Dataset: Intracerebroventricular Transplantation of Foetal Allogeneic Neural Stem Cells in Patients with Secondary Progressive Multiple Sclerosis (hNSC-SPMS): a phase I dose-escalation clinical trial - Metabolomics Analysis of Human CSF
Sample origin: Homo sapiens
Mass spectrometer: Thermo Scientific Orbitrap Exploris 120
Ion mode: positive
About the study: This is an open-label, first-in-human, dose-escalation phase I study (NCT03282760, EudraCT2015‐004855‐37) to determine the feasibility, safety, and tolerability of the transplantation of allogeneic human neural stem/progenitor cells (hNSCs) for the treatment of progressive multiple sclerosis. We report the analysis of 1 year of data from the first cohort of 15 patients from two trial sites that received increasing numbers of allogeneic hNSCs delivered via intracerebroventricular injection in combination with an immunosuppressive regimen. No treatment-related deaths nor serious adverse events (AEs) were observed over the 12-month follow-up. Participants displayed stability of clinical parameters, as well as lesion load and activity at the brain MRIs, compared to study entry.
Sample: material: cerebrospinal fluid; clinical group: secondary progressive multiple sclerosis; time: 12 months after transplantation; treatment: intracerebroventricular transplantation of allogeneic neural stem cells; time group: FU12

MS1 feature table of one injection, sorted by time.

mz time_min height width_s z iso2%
102.1280 1.79 9.4e4 28 - -
76.0393 1.79 8.7e4 1 - -
524.9345 1.79 7.3e4 2 - -
111.9685 1.79 6.6e4 7 - -
152.0706 1.79 6.5e4 4 - -
522.9364 1.79 6.4e4 2 - -
279.2319 1.79 5.8e4 65 - -
128.9044 1.79 5.6e4 6 - -
100.1123 1.79 4.9e4 4 - -
104.5071 1.79 4.9e4 2 - -
131.9744 1.79 3.0e5 54 - -
295.1288 1.79 2.0e5 1 - -
115.9643 1.79 1.9e5 4 - -
193.0947 1.79 1.5e5 2 - -
115.0755 1.79 1.3e5 1 - -
155.0703 1.79 8.8e4 11 - -
210.1100 1.79 7.8e4 1 - -
83.0604 1.79 7.4e4 2 - -
235.2056 1.79 6.6e4 67 - -
88.0758 1.79 6.2e4 7 - -
113.0711 1.79 5.5e4 5 - -
155.1067 1.79 5.5e4 28 - -
158.9861 1.79 5.1e4 6 - -
167.0128 1.79 4.5e4 5 - -
109.1014 1.79 4.3e4 27 - -
232.0638 1.79 5.0e5 1 - -
158.0964 1.79 4.0e5 1 - -
253.2162 1.79 1.5e5 67 - -
112.5197 1.79 8.6e4 2 - -
365.1936 1.79 6.3e4 18 - -
227.9828 1.79 5.1e4 6 - -
113.0599 1.79 5.1e4 56 - -
152.9949 1.79 4.9e4 3 - -
246.1700 1.80 5.3e5 1 - -
183.0992 1.80 3.8e5 1 - -
150.1278 1.80 1.4e5 1 - -
135.1017 1.80 1.2e5 1 - -
393.2096 1.80 8.2e5 1 - -
247.1441 1.80 6.6e5 1 - -
180.0995 1.80 6.4e5 1 - -
269.1261 1.80 3.1e5 1 - -
199.0941 1.80 2.1e5 1 - -
167.1066 1.80 5.6e4 2 - -
194.0788 1.81 4.0e5 2 - -
225.1097 1.81 2.1e5 2 - -
215.0889 1.81 1.9e5 1 - -
172.0968 1.81 1.6e5 2 - -
163.0341 1.81 8.9e4 1 - -
744.4981 1.81 5.7e4 2 - -
245.0996 1.81 7.8e5 1 - -
476.3067 1.81 6.9e5 1 - -
891.4470 1.81 6.7e5 1 1 -
955.1208 1.81 6.6e5 1 - -
891.6465 1.81 6.3e5 1 - -
955.1918 1.81 6.3e5 1 1 -
891.5138 1.81 5.9e5 1 - -
955.2635 1.81 5.9e5 1 - -
890.5138 1.81 5.8e5 1 - -
835.9191 1.81 5.7e5 1 1 -
891.5804 1.81 5.4e5 1 - -
99.0139 1.81 5.3e5 55 - -
836.0445 1.81 5.1e5 1 - -
954.9786 1.81 4.9e5 1 - -
835.9820 1.81 4.9e5 1 - -
954.0505 1.81 4.9e5 1 1 -
786.6881 1.81 4.8e5 1 - -
835.8566 1.81 4.6e5 1 - -
835.7321 1.81 4.6e5 1 - -
834.9821 1.81 4.3e5 1 - -
786.8657 1.81 4.3e5 1 - -
955.3354 1.81 4.1e5 1 - -
891.3802 1.81 4.1e5 1 3 -
834.8567 1.81 4.1e5 1 - -
954.1217 1.81 4.1e5 1 - -
786.7480 1.81 4.0e5 1 - -
953.9790 1.81 4.0e5 1 - -
891.8479 1.81 4.0e5 1 1 -
890.4474 1.81 3.9e5 1 - -
890.5806 1.81 3.9e5 1 - -
835.7946 1.81 3.4e5 1 1 -
891.7807 1.81 3.2e5 1 - -
890.6476 1.81 3.1e5 1 - -
955.5488 1.81 2.9e5 1 1 -
955.4769 1.81 2.7e5 1 1 20
890.7803 1.81 2.7e5 1 - -
836.1699 1.81 2.6e5 1 - -
785.8069 1.81 2.5e5 1 - -
890.7150 1.81 2.5e5 1 - -
785.9843 1.81 2.4e5 1 - -
891.9138 1.81 2.4e5 1 - -
786.0431 1.81 2.4e5 1 - -
954.9084 1.81 2.2e5 1 2 -
787.0433 1.81 2.1e5 1 - -
891.3133 1.81 1.9e5 1 - -
743.0955 1.81 1.7e5 1 - -
954.3339 1.81 1.5e5 1 2 -
785.9240 1.81 1.4e5 1 - -
890.8484 1.81 1.3e5 1 - -
956.4068 1.81 9.4e4 2 - -
253.1646 1.82 6.8e5 1 - -
834.7317 1.82 1.8e5 1 - -
194.1176 1.82 1.4e5 1 - -
227.1252 1.82 1.2e5 1 - -
838.0422 1.82 9.1e4 2 - -
265.1184 1.83 4.6e5 1 - -
259.1152 1.83 3.9e5 2 - -
132.0445 1.83 2.7e5 1 - -
237.1333 1.83 1.2e5 1 - -
164.1434 1.83 1.1e5 1 - -
403.7397 1.83 4.7e5 1 - -
362.2224 1.83 2.7e5 2 - -
201.1097 1.83 2.5e5 2 - -
90.0083 1.83 2.2e5 2 - -
459.2567 1.83 2.0e5 2 - -
829.6971 1.83 1.4e5 2 - -
342.2122 1.83 9.9e4 1 - -
954.4797 1.83 7.1e4 2 - -
333.1521 1.84 7.4e5 1 - -
211.1304 1.84 3.0e5 2 - -
303.1415 1.84 2.9e5 2 - -
141.0911 1.84 1.9e5 1 - -
185.1284 1.84 1.8e5 1 - -
189.1485 1.84 1.5e5 1 - -
253.1410 1.84 1.4e5 3 - -
239.1755 1.84 1.2e5 2 - -
737.6200 1.84 1.2e5 1 - -
298.1861 1.84 1.2e5 1 - -
269.1384 1.84 9.4e4 71 - -
143.0339 1.84 7.4e4 7 - -
634.1511 1.84 7.2e4 2 - -
99.0138 1.84 6.0e5 2 - -
213.1097 1.84 3.0e5 2 - -
171.1380 1.84 2.8e5 2 - -
183.1016 1.84 1.5e5 2 - -
223.0940 1.84 1.5e5 2 - -
347.1677 1.84 1.2e5 2 - -
112.5190 1.84 9.5e4 4 - -
130.0500 1.84 5.2e4 2 - -
210.1101 1.84 6.5e5 1 - -
170.1176 1.84 5.7e5 1 - -
192.9762 1.84 2.6e5 8 - -
115.0755 1.84 2.3e5 1 - -
101.0600 1.84 1.5e5 2 - -
255.1565 1.84 1.0e5 4 - -
107.0199 1.84 7.4e4 4 - -
385.2197 1.85 4.7e5 1 - -
363.2378 1.85 4.4e5 1 - -
252.1570 1.85 2.9e5 1 - -
156.1019 1.85 2.5e5 1 - -
257.0994 1.85 2.0e5 1 - -
157.0859 1.85 9.8e4 5 - -
213.1418 1.85 5.6e5 2 - -
259.1516 1.85 4.3e5 2 - -
90.0084 1.85 2.9e5 2 - -
160.0788 1.85 1.6e5 1 - -
283.1878 1.85 1.1e5 2 - -
169.0856 1.85 1.0e5 2 - -
113.0963 1.85 8.9e4 3 - -
329.1596 1.86 7.4e5 84 - -
172.1026 1.86 1.4e5 2 - -
102.0916 1.86 1.2e5 3 - -
267.1202 1.86 1.2e5 2 - -
237.1096 1.86 1.1e5 3 - -
183.9882 1.86 7.0e4 2 - -
172.9773 1.86 5.4e4 5 - -
300.2614 1.86 5.3e4 2 - -
102.0341 1.86 3.9e5 10 - -
100.0759 1.86 2.7e5 12 - -
345.2272 1.86 1.7e5 1 - -
862.8504 1.86 1.2e5 3 - -
238.1412 1.86 9.9e4 3 - -
185.0800 1.86 8.8e4 2 - -
254.1361 1.86 6.8e4 1 - -
102.5093 1.87 3.1e5 8 - -
257.1681 1.87 1.7e5 2 - -
73.0647 1.87 9.4e4 2 - -
158.0812 1.87 7.0e4 12 - -
295.1152 1.87 6.2e4 2 - -
111.0393 1.87 5.3e4 5 - -
94.0452 1.87 2.7e5 10 - -
123.0806 1.87 1.6e5 1 - -
90.0066 1.87 1.3e5 5 - -
209.1147 1.87 1.1e5 4 - -
255.1201 1.87 9.7e4 2 - -
862.7261 1.87 9.0e4 3 - -
110.0602 1.87 8.5e4 1 - -
195.0997 1.87 7.8e4 4 - -
190.9794 1.88 4.3e5 8 - -
243.1201 1.88 2.6e5 1 - -
89.0084 1.88 2.6e5 10 - -
764.2016 1.88 1.4e5 2 - -
112.5197 1.88 1.2e5 3 - -
767.0920 1.88 1.2e5 2 - -
766.9805 1.88 8.4e4 3 - -
303.0585 1.88 7.1e4 4 - -
154.0863 1.88 6.1e4 10 - -
149.1172 1.88 5.4e5 1 - -
98.0138 1.88 3.4e5 41 - -
93.5039 1.88 2.5e5 7 - -
236.1258 1.88 2.2e5 1 - -
